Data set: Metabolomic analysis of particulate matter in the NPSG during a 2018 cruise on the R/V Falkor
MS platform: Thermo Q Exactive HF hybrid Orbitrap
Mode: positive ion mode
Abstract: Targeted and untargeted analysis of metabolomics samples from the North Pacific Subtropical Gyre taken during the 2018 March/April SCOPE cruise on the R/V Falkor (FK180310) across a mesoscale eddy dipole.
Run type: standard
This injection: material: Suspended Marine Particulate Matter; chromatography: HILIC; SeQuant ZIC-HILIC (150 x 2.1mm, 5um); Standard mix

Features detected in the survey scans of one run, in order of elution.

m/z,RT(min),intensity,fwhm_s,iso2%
233.090,6.14,8.0e4,13,-
148.087,6.14,5.8e4,30,-
317.159,6.14,5.7e4,8,-
189.113,6.14,4.6e4,15,-
346.186,6.15,5.7e4,32,-
192.102,6.15,5.0e4,5,-
207.102,6.15,4.5e4,7,-
289.165,6.15,4.2e4,5,-
116.052,6.17,1.5e5,15,-
116.118,6.17,5.0e4,10,-
128.071,6.18,1.5e5,307,-
187.144,6.18,7.0e4,243,-
438.270,6.18,5.6e4,47,-
227.091,6.18,4.5e4,11,-
304.212,6.20,5.0e4,14,-
96.045,6.20,4.1e4,4,-
160.097,6.21,2.3e5,21,-
277.151,6.21,1.0e5,21,-
450.270,6.21,6.0e4,49,-
235.090,6.21,5.9e4,13,-
148.097,6.21,3.8e4,8,-
382.082,6.23,2.1e5,20,-
259.118,6.23,5.7e4,12,-
264.181,6.23,5.2e4,11,-
136.076,6.23,5.0e4,30,-
175.112,6.23,4.3e4,4,-
167.118,6.23,4.2e4,17,-
294.115,6.24,6.0e4,18,-
97.040,6.24,5.1e4,28,-
360.238,6.24,4.6e4,7,-
452.249,6.24,4.1e4,16,-
238.122,6.26,5.6e4,9,-
165.062,6.27,7.7e4,25,-
174.113,6.29,1.3e5,46,-
332.170,6.29,5.4e4,116,-
316.212,6.29,5.4e4,8,-
434.239,6.29,5.2e4,59,-
331.175,6.29,4.8e4,14,-
173.117,6.29,4.2e4,5,-
127.076,6.30,1.8e5,53,-
225.149,6.30,6.4e4,52,-
311.185,6.30,6.1e4,9,-
404.228,6.30,5.8e4,17,-
378.249,6.30,5.2e4,61,-
448.254,6.30,5.0e4,14,-
234.918,6.30,4.8e4,11,-
354.212,6.30,4.3e4,9,-
126.078,6.32,7.0e4,84,-
179.143,6.32,6.1e4,8,-
418.243,6.32,5.7e4,72,-
216.123,6.32,5.6e4,35,-
105.066,6.32,4.9e4,9,-
191.107,6.32,4.8e4,14,-
140.046,6.32,4.1e4,5,-
310.186,6.33,6.6e4,164,-
168.044,6.33,6.4e4,28,-
184.029,6.33,5.3e4,10,-
193.134,6.33,4.2e4,9,-
275.149,6.35,5.0e4,34,-
105.074,6.35,4.7e4,11,-
189.123,6.36,1.7e5,22,-
119.086,6.36,1.3e5,16,-
167.071,6.36,7.1e4,12,-
376.197,6.36,5.7e4,82,-
177.091,6.36,4.9e4,5,-
299.186,6.36,4.8e4,12,-
198.149,6.36,4.4e4,13,-
137.082,6.36,4.3e4,4,-
192.102,6.36,4.3e4,10,-
64.017,6.36,4.2e4,9,-
125.082,6.38,2.6e5,237,-
224.128,6.38,4.7e4,5,-
153.127,6.38,4.4e4,26,-
247.167,6.39,7.6e4,154,-
244.191,6.39,5.8e4,60,-
105.045,6.41,5.3e4,46,-
360.202,6.42,6.4e4,137,-
88.040,6.42,5.6e4,30,-
357.190,6.42,5.0e4,11,-
242.139,6.44,9.1e4,12,-
128.082,6.44,8.8e4,141,-
142.002,6.44,7.3e4,16,-
223.096,6.44,5.7e4,12,-
172.133,6.44,5.3e4,6,-
236.916,6.44,5.0e4,9,-
149.060,6.44,4.9e4,21,-
207.138,6.44,4.3e4,6,-
325.201,6.45,6.2e4,7,-
158.027,6.45,6.0e4,4,-
135.067,6.45,5.6e4,43,-
143.070,6.45,5.4e4,11,-
85.065,6.45,5.3e4,66,-
396.223,6.45,4.5e4,11,-
63.064,6.47,1.9e5,474,-
167.154,6.47,4.7e4,9,-
239.164,6.47,4.4e4,6,-
182.118,6.48,7.9e4,31,-
157.170,6.48,7.8e4,8,-
95.049,6.48,7.7e4,15,-
294.155,6.48,7.2e4,32,-
292.139,6.48,6.4e4,29,-
95.546,6.48,6.3e4,20,-
315.180,6.48,6.1e4,140,-
168.037,6.48,4.6e4,5,-
200.042,6.48,3.9e4,8,-
138.103,6.50,6.5e4,91,-
315.301,6.51,6.3e4,68,-
223.986,6.51,4.4e4,4,-
160.133,6.53,1.8e5,15,-
188.128,6.53,1.7e5,40,-
442.869,6.53,1.0e5,92,-
165.063,6.53,8.5e4,34,-
230.033,6.53,7.6e4,20,-
227.091,6.53,6.2e4,13,-
177.091,6.53,5.4e4,6,-
97.040,6.53,5.2e4,44,-
290.269,6.53,4.8e4,15,-
117.756,6.54,2.6e5,6,-
118.418,6.54,2.4e5,6,-
145.050,6.54,1.7e5,19,-
210.160,6.54,1.6e5,238,-
204.878,6.54,9.5e4,14,-
227.309,6.54,9.1e4,6,-
424.254,6.54,7.9e4,22,-
203.372,6.54,7.9e4,16,-
163.033,6.54,6.7e4,65,-
311.185,6.54,6.4e4,13,-
225.123,6.54,6.1e4,13,-
154.098,6.54,5.1e4,17,-
289.165,6.54,4.5e4,9,-
229.107,6.55,7.0e4,193,-
374.217,6.55,6.4e4,16,-
118.119,6.55,6.3e4,12,-
304.175,6.57,1.7e5,396,-
199.093,6.57,1.4e5,15,-
444.867,6.57,9.6e4,50,-
64.016,6.57,8.7e4,23,-
227.312,6.57,8.2e4,25,-
222.149,6.57,7.9e4,12,-
221.024,6.57,7.0e4,15,-
259.118,6.57,6.9e4,6,-
95.049,6.57,6.7e4,4,-
196.133,6.57,6.6e4,23,-
112.087,6.57,6.3e4,7,-
191.107,6.57,6.2e4,5,-
218.102,6.57,6.0e4,5,-
122.547,6.57,5.6e4,13,-
418.244,6.57,5.4e4,7,-
103.039,6.58,2.0e5,28,-
235.165,6.58,1.5e5,12,-
308.207,6.58,6.8e4,8,-
207.131,6.58,6.6e4,13,-
330.191,6.58,6.2e4,11,-
304.212,6.58,6.2e4,13,-
133.102,6.58,5.8e4,17,-
422.238,6.58,5.4e4,16,-
244.119,6.58,5.2e4,6,-
270.012,6.58,5.1e4,9,-
105.066,6.58,4.9e4,10,-
198.149,6.58,4.4e4,5,-
381.230,6.58,4.1e4,6,-
167.071,6.60,9.3e4,8,-
106.066,6.60,7.2e4,28,-
239.164,6.60,5.1e4,24,-
123.103,6.61,1.5e5,17,-
118.020,6.61,1.1e5,11,-
172.133,6.61,6.7e4,9,-
118.154,6.63,1.7e5,13,-
117.991,6.63,1.5e5,15,-
112.084,6.63,7.2e4,56,-
126.078,6.63,6.9e4,72,-
83.050,6.63,4.7e4,12,-
114.055,6.64,7.9e4,39,-
166.083,6.64,7.4e4,35,-
65.006,6.64,7.3e4,25,-
95.049,6.64,6.4e4,11,-
360.238,6.64,5.1e4,8,-
242.150,6.66,2.1e5,17,-
277.151,6.66,1.1e5,21,-
237.148,6.66,8.7e4,39,-
220.118,6.66,6.1e4,142,-
163.075,6.66,6.0e4,9,-
183.077,6.67,1.4e5,19,-
269.175,6.67,7.0e4,78,-
370.962,6.67,5.7e4,5,-
346.186,6.67,5.4e4,18,-
163.112,6.67,5.4e4,51,-
311.185,6.67,5.2e4,38,-
168.037,6.67,5.2e4,9,-
313.143,6.67,4.7e4,18,-
216.085,6.67,4.2e4,5,-
404.264,6.67,4.1e4,5,-
294.115,6.69,6.6e4,11,-
338.217,6.69,5.9e4,38,-
162.076,6.71,9.3e4,27,-
382.244,6.71,6.9e4,54,-
179.143,6.71,5.5e4,5,-
103.051,6.71,5.5e4,7,-
227.212,6.71,5.0e4,9,-
133.099,6.72,2.4e5,15,-
223.097,6.72,5.2e4,13,-
69.071,6.74,8.2e4,24,-
239.985,6.74,4.8e4,10,-
118.050,6.75,1.4e5,18,-
87.094,6.75,1.3e5,16,-
178.083,6.75,7.6e4,25,-
122.071,6.76,2.4e5,4,-
113.071,6.76,2.3e5,4,-
151.098,6.76,2.1e5,4,-
167.093,6.76,1.9e5,4,-
138.103,6.76,1.8e5,6,-
128.082,6.76,1.7e5,6,-
103.087,6.76,1.6e5,6,-
166.098,6.76,1.5e5,87,-
225.207,6.76,1.5e5,58,-
212.128,6.76,1.4e5,87,-
138.066,6.76,1.4e5,6,-
150.103,6.76,1.4e5,8,-
110.060,6.76,1.3e5,86,-
163.098,6.76,1.2e5,6,-
413.987,6.76,1.2e5,51,-
149.082,6.76,1.1e5,20,-
129.066,6.76,1.0e5,11,-
121.065,6.76,8.3e4,49,-
153.102,6.76,8.1e4,176,-
96.056,6.76,8.0e4,32,-
95.048,6.76,7.5e4,39,-
297.170,6.76,7.1e4,10,-
135.067,6.76,6.9e4,20,-
137.071,6.76,6.9e4,6,-
172.181,6.76,6.2e4,16,-
334.222,6.76,6.1e4,18,-
202.108,6.76,6.0e4,89,-
360.202,6.76,5.9e4,24,-
127.062,6.76,5.9e4,19,-
125.090,6.76,5.8e4,33,-
108.081,6.76,5.7e4,6,-
240.123,6.76,5.7e4,8,-
390.212,6.76,5.6e4,14,-
238.122,6.76,5.1e4,7,-
119.016,6.78,1.6e5,25,-
87.100,6.78,1.3e5,19,-
299.149,6.78,6.9e4,66,-
406.243,6.78,6.2e4,92,-
241.004,6.78,5.5e4,66,-
184.097,6.78,4.6e4,5,-
187.144,6.80,7.2e4,142,-
222.072,6.80,6.7e4,17,-
232.118,6.80,5.5e4,16,-
244.118,6.80,5.1e4,13,-
209.154,6.81,5.6e4,28,-
165.128,6.81,4.1e4,6,-
143.070,6.83,5.7e4,20,-
259.118,6.83,4.8e4,13,-
149.133,6.83,4.4e4,9,-
730.167,6.86,6.7e4,30,-
193.021,6.86,5.7e4,10,-
225.123,6.86,4.7e4,11,-
111.039,6.86,4.5e4,28,-
154.123,6.86,4.2e4,12,-
76.040,6.87,1.4e5,22,-
315.180,6.89,4.7e4,38,-
251.128,6.89,4.4e4,16,-
269.088,6.90,2.3e5,19,-
164.057,6.90,2.1e5,5,-
136.112,6.90,5.8e4,125,-
100.040,6.90,5.3e4,27,-
177.091,6.90,4.8e4,28,-
245.121,6.92,6.8e4,12,-
231.123,6.92,6.0e4,58,-
394.243,6.92,5.9e4,14,-
222.134,6.92,5.8e4,14,-
376.196,6.92,4.5e4,10,-
83.050,6.92,4.4e4,7,-
227.212,6.92,4.3e4,6,-
227.310,6.92,3.8e4,6,-
161.100,6.95,6.2e4,14,-
93.138,6.95,5.9e4,14,-
418.243,6.95,5.3e4,14,-
280.176,6.95,5.2e4,30,-
287.149,6.95,4.1e4,14,-
139.143,6.96,1.7e5,16,-
290.269,6.96,4.6e4,7,-
297.170,6.96,4.4e4,5,-
143.055,6.96,4.0e4,6,-
254.081,6.99,1.6e5,15,-
167.071,6.99,6.3e4,6,-
222.149,6.99,5.2e4,20,-
313.164,6.99,4.2e4,8,-
325.202,6.99,4.2e4,9,-
151.058,7.01,4.5e4,12,-
213.054,7.03,2.2e5,16,-
136.051,7.03,1.8e5,16,-
172.133,7.03,6.6e4,56,-
83.536,7.03,6.0e4,16,-
243.207,7.03,4.9e4,17,-
154.081,7.03,4.7e4,7,-
108.056,7.03,4.6e4,19,-
239.164,7.03,4.6e4,9,-
400.039,7.04,1.5e5,15,-
84.045,7.04,1.0e5,25,-
102.055,7.04,1.0e5,16,-
61.011,7.04,4.5e4,11,-
85.077,7.04,3.9e4,10,-
87.027,7.06,7.2e4,16,-
199.133,7.07,4.5e4,27,-
149.133,7.07,4.0e4,6,-
275.099,7.09,1.4e5,18,-
316.175,7.09,4.1e4,17,-
234.072,7.10,1.4e5,24,-
130.967,7.10,5.1e4,26,-
346.186,7.10,4.0e4,10,-
205.089,7.12,1.6e5,16,-
139.052,7.12,8.1e4,14,-
198.087,7.12,6.6e4,21,-
105.045,7.12,5.1e4,12,-
145.979,7.12,4.4e4,9,-
143.070,7.12,3.9e4,5,-
94.066,7.13,1.3e5,26,-
175.079,7.13,9.7e4,15,-
116.002,7.13,4.9e4,8,-
297.170,7.13,4.4e4,17,-
231.028,7.15,9.8e4,21,-
167.071,7.15,5.7e4,6,-
227.212,7.15,4.9e4,14,-
143.055,7.15,4.7e4,6,-
374.217,7.15,4.7e4,20,-
224.128,7.15,4.6e4,9,-
149.060,7.16,4.5e4,7,-
294.155,7.18,5.4e4,14,-
224.037,7.18,5.2e4,10,-
370.963,7.18,5.1e4,5,-
151.148,7.18,4.7e4,9,-
226.107,7.18,4.3e4,12,-
179.143,7.18,4.2e4,16,-
161.092,7.19,1.1e5,26,-
169.122,7.19,6.4e4,129,-
70.066,7.19,4.2e4,5,-
158.154,7.21,8.9e4,68,-
279.058,7.21,7.0e4,15,-
163.075,7.21,5.9e4,75,-
148.087,7.21,4.7e4,29,-
182.024,7.21,4.7e4,10,-
119.069,7.21,4.0e4,15,-
113.096,7.21,4.0e4,15,-
222.149,7.21,4.0e4,15,-
188.071,7.22,1.1e5,15,-
135.067,7.22,4.5e4,34,-
154.098,7.22,4.3e4,8,-
96.056,7.22,3.9e4,6,-
188.038,7.24,1.0e5,15,-
183.138,7.24,4.7e4,7,-
225.079,7.25,1.3e5,16,-
165.064,7.25,1.1e5,56,-
64.016,7.25,6.3e4,8,-
166.082,7.25,5.6e4,12,-
354.940,7.25,5.1e4,11,-
96.081,7.25,4.6e4,9,-
245.096,7.25,4.1e4,10,-
177.091,7.25,4.0e4,6,-
186.113,7.27,2.5e5,20,-
182.067,7.27,5.2e4,13,-
334.222,7.27,4.1e4,16,-
141.031,7.28,1.5e5,20,-
205.097,7.28,1.0e5,19,-
422.238,7.28,4.1e4,5,-
86.006,7.30,1.4e5,21,-
244.111,7.31,7.9e4,14,-
86.990,7.33,4.3e4,5,-
85.065,7.33,4.2e4,23,-
152.047,7.33,4.1e4,15,-
97.040,7.36,4.3e4,6,-
254.044,7.41,7.7e4,23,-
116.002,7.41,4.2e4,12,-
177.058,7.42,6.3e4,14,-
196.097,7.42,5.7e4,85,-
123.965,7.42,5.4e4,15,-
100.040,7.42,5.0e4,13,-
83.050,7.42,4.3e4,13,-
244.118,7.42,4.1e4,9,-
169.050,7.44,8.0e4,143,-
239.985,7.44,5.8e4,14,-
350.181,7.44,5.4e4,9,-
149.060,7.44,4.6e4,13,-
108.056,7.44,4.5e4,11,-
318.155,7.44,4.2e4,9,-
167.154,7.44,4.2e4,11,-
174.113,7.45,1.8e5,32,-
172.116,7.45,9.9e4,206,-
394.244,7.47,5.2e4,15,-
240.142,7.48,4.9e4,24,-
96.056,7.48,4.2e4,9,-
234.097,7.50,2.6e5,19,-
190.083,7.50,1.1e5,23,-
216.086,7.50,1.0e5,28,-
256.079,7.50,9.4e4,11,-
125.090,7.50,5.0e4,4,-
135.030,7.50,4.9e4,9,-
111.039,7.51,6.0e4,22,-
183.160,7.51,4.3e4,13,-
